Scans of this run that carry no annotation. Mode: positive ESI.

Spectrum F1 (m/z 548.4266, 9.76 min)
124.0861 11
125.0949 11
182.1577 11
182.2007 12
193.1195 10
221.1146 15
221.2240 10
254.2457 14
254.2862 11
267.1532 14
282.2783 100
283.2757 33
283.3230 10
303.2215 10
345.2742 10
427.3584 14
427.3752 11
433.3154 13
485.3883 11
487.3719 38
487.4537 11
488.3724 14
492.5462 28
492.6002 15
504.3929 14
508.5502 23
545.3635 11
548.4246 53

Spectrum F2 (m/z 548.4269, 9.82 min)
121.1052 4
140.1475 4
224.2353 5
254.2454 5
267.1705 5
268.2978 6
281.9758 4
282.2767 100
282.3364 5
283.2791 14
296.2875 5
388.3548 5
443.4229 4
487.3752 9
488.3763 5
489.3877 14
489.4424 4
490.3891 9
492.5519 22
507.4603 4
508.5398 23
509.5522 5
530.5287 7
545.3957 10
545.4366 5
546.5775 5
548.4286 59

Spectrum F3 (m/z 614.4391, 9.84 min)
96.0878 9
137.1328 10
138.0772 9
145.1019 8
166.0951 9
167.0675 8
191.1768 9
202.0721 9
223.0596 10
229.0384 9
275.2763 9
283.2724 9
291.2982 9
297.0775 12
300.0590 8
313.2694 23
327.2353 8
369.3540 8
482.5322 14
483.5287 11
502.3117 16
504.3036 9
508.5490 8
555.4202 9
611.5918 10
612.5987 10
612.6445 13
614.4395 100

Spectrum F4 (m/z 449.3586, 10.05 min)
89.0603 35
125.0704 34
149.0214 100
149.0992 25
164.1293 29
165.1230 25
173.0138 37
176.0745 41
228.2749 44
274.1462 31
284.1061 34
284.2502 31
307.1806 34
315.1899 30
331.2174 32
338.3793 27
343.1830 38
359.2425 29
366.1670 37
375.2071 31
388.3195 31
403.2403 29
403.3481 37
408.3420 30
435.2229 29
447.2895 63
447.3478 40
449.3554 33

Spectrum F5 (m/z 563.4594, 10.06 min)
124.0875 12
149.0604 24
154.0871 11
165.1256 12
180.1164 16
215.1371 12
267.1542 12
281.3059 15
282.2799 11
296.2917 26
297.2935 20
304.2782 13
309.1663 12
368.3423 13
440.3222 12
442.3836 15
501.3882 27
501.4226 33
502.3982 18
503.3999 28
503.4407 54
504.4375 23
505.4048 11
546.3545 11
560.4534 11
561.4135 44
561.4432 28
563.4608 100

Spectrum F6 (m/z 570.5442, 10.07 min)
104.0692 9
122.0818 8
123.1186 4
174.0796 4
283.2605 16
303.3218 5
311.2917 100
311.3488 5
312.2940 35
388.3370 9
467.3809 5
502.4436 4
530.5272 12
570.5503 10

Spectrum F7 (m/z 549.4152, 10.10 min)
123.0797 14
126.1039 14
180.1402 15
237.1475 14
267.1568 19
268.1671 17
282.2772 34
283.2764 24
296.3284 18
307.3011 15
315.1932 14
322.1971 38
324.2056 18
466.5215 15
487.3786 20
487.4220 21
488.3727 19
489.3922 35
492.5495 100
493.5529 23
506.5702 13
508.5399 50
510.5606 41
511.5567 17
547.4068 26
547.4313 32
547.5242 15
549.4180 92

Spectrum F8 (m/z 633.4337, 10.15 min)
103.0752 10
121.1009 11
124.0854 22
168.0635 11
177.0694 10
192.1402 11
241.0670 15
242.0722 10
247.2389 11
264.2708 20
282.2766 10
309.2783 11
353.2321 10
417.1506 11
449.1598 10
455.4507 11
463.2304 10
466.5542 11
482.5220 10
495.4328 14
496.4554 10
563.4466 14
573.4276 10
577.3685 15
594.9089 9
631.4947 17
631.5711 16
633.4346 100

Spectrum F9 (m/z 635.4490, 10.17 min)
123.1165 10
124.0864 8
125.0868 12
131.0835 9
143.1594 9
153.0649 11
173.1395 9
193.1998 9
211.2036 8
230.2044 9
247.2453 8
264.2664 15
267.1090 8
272.2276 10
282.2783 13
286.3054 14
341.3027 10
373.2184 8
390.3792 9
456.0577 8
466.5435 10
495.4360 19
510.5619 14
521.3041 12
632.5650 12
633.4387 72
633.6130 18
635.4473 100

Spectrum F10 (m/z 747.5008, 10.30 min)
120.9718 10
124.0873 23
130.0998 11
140.1546 12
164.0032 17
175.1515 11
184.0725 27
194.9971 10
251.0915 13
251.1426 10
269.1005 24
288.8774 10
307.1458 10
339.2832 10
361.2702 24
466.5280 36
587.5230 12
603.5347 70
604.5360 35
604.6002 12
605.5442 67
606.5520 28
609.5240 23
678.6056 10
703.4651 13
744.5225 24
745.5433 16
747.4996 100

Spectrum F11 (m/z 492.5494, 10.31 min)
111.1172 13
124.1141 14
139.1491 11
144.0574 12
162.0543 13
187.0345 15
224.1609 13
226.2521 12
227.2549 10
242.9348 15
269.2932 11
270.3145 11
282.3064 14
325.3502 13
337.3051 15
345.2484 12
355.1212 11
357.3048 12
361.0459 11
403.3123 11
412.9344 13
443.3727 11
451.4037 12
461.4307 13
478.4558 12
490.3924 16
490.5427 12
492.5487 100

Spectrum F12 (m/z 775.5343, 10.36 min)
120.9662 13
123.1174 12
152.0802 12
164.0121 38
184.0729 32
186.0771 15
189.1591 12
195.2054 12
267.1706 11
273.1959 11
295.1176 13
361.2727 14
389.3624 11
396.2533 11
454.4500 18
466.5344 25
482.5243 13
498.2863 14
504.7593 16
510.5504 12
511.5573 14
517.3377 12
667.2330 11
731.4991 15
733.5094 13
773.5220 17
773.5808 15
775.5314 100

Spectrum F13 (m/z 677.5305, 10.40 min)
124.0833 10
230.9741 7
264.2675 14
286.3019 9
309.2399 7
311.3023 7
312.2641 7
325.2707 18
377.2896 6
441.3952 8
482.3958 7
482.5385 8
555.4359 9
592.0081 8
615.4612 21
615.5688 17
616.4625 8
617.5003 18
617.5552 6
618.4880 9
618.5191 7
636.4869 7
656.0371 8
674.5956 10
674.6342 7
675.4827 89
675.5838 19
677.5320 100

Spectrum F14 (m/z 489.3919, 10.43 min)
138.1334 41
158.9617 62
163.0758 41
166.0935 45
181.0756 49
188.1573 46
195.0972 42
203.1730 44
204.1092 63
238.1746 50
247.2140 56
264.2659 42
269.0325 41
307.1879 50
316.1827 49
348.3473 44
361.3673 55
371.3054 43
375.2691 41
378.3678 46
431.3882 45
442.3607 43
443.4275 44
445.3342 44
445.3829 47
473.4578 53
486.5014 66
487.3834 100

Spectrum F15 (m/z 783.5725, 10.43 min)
146.9802 9
162.0620 7
178.1742 7
184.0731 100
185.0779 13
212.0664 6
284.2538 6
353.1350 6
355.3041 7
362.2824 7
380.2106 7
390.3007 9
463.4317 6
480.5029 7
482.5355 12
484.3714 6
552.5852 6
575.4960 8
597.4839 8
599.4916 7
600.4982 10
645.5753 6
721.4747 8
722.4808 9
725.5648 8
780.5577 9
781.5463 13
783.5707 10

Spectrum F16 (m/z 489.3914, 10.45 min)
121.1053 33
135.0204 31
145.1092 34
158.9617 35
177.1726 41
193.1998 52
201.1662 46
222.0617 33
227.2610 37
237.1448 31
254.2459 39
255.0548 39
264.2704 51
277.1630 35
325.3467 39
361.1670 34
402.4227 36
429.3239 45
429.3730 32
431.3914 32
441.1322 37
443.4232 35
447.3795 30
486.3830 48
487.3578 44
487.4146 46
487.4555 100
489.3926 60

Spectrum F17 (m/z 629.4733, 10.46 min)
124.0866 15
125.1328 14
144.0765 16
148.0913 14
151.1208 20
152.0876 13
157.1024 17
163.0758 16
186.1259 16
198.1494 16
206.8962 12
237.1387 13
262.2288 14
269.2477 13
275.1974 13
295.2167 12
313.2837 14
317.2129 16
325.1639 16
327.2212 12
353.2657 24
405.3071 12
563.4136 18
608.4352 12
609.3133 14
627.4396 27
627.5403 19
629.4741 100

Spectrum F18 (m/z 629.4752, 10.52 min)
110.0700 10
118.0853 10
124.0887 12
148.0865 10
176.0737 11
207.2052 12
221.1432 12
265.2798 13
271.2168 12
284.9985 12
286.2415 10
311.2639 11
313.2769 18
314.2840 12
329.9997 10
340.2950 11
341.0178 10
352.3586 10
373.2314 19
376.2788 10
394.9844 14
411.2521 10
423.1938 10
493.3954 13
627.4443 12
627.5482 11
627.6846 12
629.4792 100

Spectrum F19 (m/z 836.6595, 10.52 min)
142.1622 13
204.1263 12
209.1182 13
259.2533 12
300.1536 12
317.1273 12
346.1609 49
347.1793 34
364.1743 100
365.1768 13
367.1267 12
375.3193 12
407.2547 15
424.1955 20
476.3035 30
482.5246 13
517.3065 11
538.5814 13
593.4799 13
642.6290 11
715.3135 13
780.7145 11
782.5732 12
804.6630 11
832.6517 12
833.5404 11
834.6071 15
836.6588 73

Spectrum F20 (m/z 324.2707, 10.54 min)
93.0721 12
99.0170 11
99.0586 13
100.0224 8
106.0673 9
112.0189 9
120.0879 10
120.9893 7
127.0770 9
133.0182 8
134.0220 6
137.0932 9
154.0551 10
161.0966 10
186.2245 10
222.7791 7
224.1371 8
227.1441 6
241.1380 11
243.1084 7
244.1509 6
257.9902 8
259.1250 8
270.2892 10
278.2064 10
286.3119 8
322.1846 9
324.2698 100

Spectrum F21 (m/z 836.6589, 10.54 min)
184.0710 13
201.1125 14
215.0760 13
249.1775 12
261.2220 12
265.1630 12
277.1066 12
283.0149 15
295.1311 16
328.1386 12
346.1637 52
347.1685 32
347.2349 19
361.2235 12
364.1791 29
365.1781 13
419.4232 12
458.2975 13
476.2993 18
477.2979 14
478.3654 12
494.2994 13
519.4694 12
547.3917 14
644.4439 13
658.4934 13
834.5516 20
836.6583 100

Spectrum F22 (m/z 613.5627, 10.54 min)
104.1070 15
124.0839 24
130.1565 19
132.0959 14
137.1189 18
153.0943 13
159.0920 13
168.1073 30
176.0656 16
179.1014 14
193.1058 14
217.1362 14
227.2046 13
229.1348 15
273.1860 14
308.2827 13
311.2896 24
338.2514 14
376.3633 16
410.3290 14
466.5392 14
480.5128 46
481.5176 23
534.6069 14
557.4915 20
569.1230 14
610.5873 13
613.5618 100

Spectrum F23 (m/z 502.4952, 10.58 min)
97.1017 6
105.0705 7
121.1008 8
122.0630 7
124.0859 13
130.1587 7
137.0652 10
146.0228 6
182.1281 7
183.0549 7
207.0990 8
266.2191 7
300.0761 7
365.2393 6
391.2944 10
413.1968 9
419.3048 7
430.3099 9
438.2430 10
457.3699 8
458.3865 6
459.3788 7
462.4217 8
469.6916 7
484.5078 7
499.3976 7
500.5165 17
502.4955 100

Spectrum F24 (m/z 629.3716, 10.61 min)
118.0812 5
125.0880 4
137.1326 4
150.1373 4
218.1917 4
226.1112 5
264.2615 4
266.2773 4
268.2943 5
284.2632 4
294.3184 5
313.2936 6
317.2146 9
319.2292 4
323.2932 7
333.1263 5
351.2129 5
351.2412 4
354.8846 4
367.3532 4
419.2800 6
553.3282 6
571.3010 5
586.4240 5
626.5826 4
627.5458 13
627.6376 4
629.3708 100

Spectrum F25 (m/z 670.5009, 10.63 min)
101.9559 7
155.1101 6
177.0849 6
183.0385 6
190.0924 6
193.1925 6
194.1981 5
265.2499 6
272.2990 6
291.1586 6
308.3274 6
329.3310 7
413.1519 6
416.4434 6
429.4022 9
435.4285 6
453.2420 6
513.5499 5
558.3676 9
613.5565 11
629.3691 63
629.5717 7
630.3764 41
631.3731 12
667.4037 7
667.5994 10
668.5924 20
670.4992 100

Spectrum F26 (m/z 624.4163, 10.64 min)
111.0940 13
123.0377 12
124.0895 12
133.0857 12
145.0705 12
163.1439 12
204.9160 12
264.2673 48
265.2677 13
274.1819 12
282.2741 29
288.0361 14
313.3639 12
349.2003 14
351.9695 15
355.3640 12
453.3732 12
475.9934 13
495.2612 33
496.2744 49
540.0054 14
551.3317 28
551.3715 14
551.4348 13
552.3359 27
578.4981 13
607.3855 28
622.0302 100

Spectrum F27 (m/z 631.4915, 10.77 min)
109.1065 8
124.0898 8
139.1492 8
277.3053 8
306.2686 7
313.2661 8
326.2401 7
341.3040 7
343.2163 8
359.3558 7
372.2367 8
373.1923 7
375.2511 7
415.2526 7
423.3121 8
424.2820 8
429.2388 7
509.4610 8
510.5597 9
541.5146 8
561.4948 8
576.5027 7
583.4683 7
629.4718 13
629.5317 7
629.5703 8
629.6225 9
631.4929 100

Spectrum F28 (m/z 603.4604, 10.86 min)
97.1011 16
107.0913 14
124.0852 12
135.1196 16
137.1350 26
143.1473 17
151.1475 12
197.1124 16
205.1639 14
257.2275 11
272.2567 12
298.3037 12
306.2474 13
313.2165 12
328.7689 12
329.2160 13
477.3906 12
516.4694 12
530.3862 13
541.4650 13
543.4461 29
543.5522 14
544.4567 15
545.4555 37
546.4584 15
601.4905 19
601.5939 15
603.4581 100

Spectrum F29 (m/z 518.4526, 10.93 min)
91.0542 7
105.0796 8
123.1173 7
125.0615 8
161.0183 7
163.1467 7
197.0789 7
249.1993 6
252.2652 8
253.1058 6
255.0609 9
266.1641 6
283.1519 6
298.3053 6
340.3095 6
378.2088 6
405.2667 7
415.3940 6
433.4331 6
457.3955 7
475.3891 7
479.4040 7
491.5330 7
494.2295 7
515.4449 7
515.5359 9
516.4384 6
518.4542 100

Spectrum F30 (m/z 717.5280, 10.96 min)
131.0994 15
134.9998 15
166.0901 14
184.0723 22
185.0859 12
193.1639 12
202.1005 20
219.1299 12
225.1353 16
235.2354 12
237.2152 14
348.9114 16
359.2353 16
379.2421 13
464.3907 13
484.4413 16
494.5598 25
513.4250 12
550.5775 12
568.4264 12
576.5189 17
577.5206 13
657.5032 21
659.5236 12
678.5490 13
715.4940 14
715.5850 45
717.5306 100

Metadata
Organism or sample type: Homo sapiens
Mass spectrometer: maXis
This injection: clinical group: cystic fibrosis; material: cystic fibrosis sputum; treatment: culture in medium at set pH; dose: pH 7
Title: WinCF pH Experiment Dec 2015
Keywords: Cystic Fibrosis
Repository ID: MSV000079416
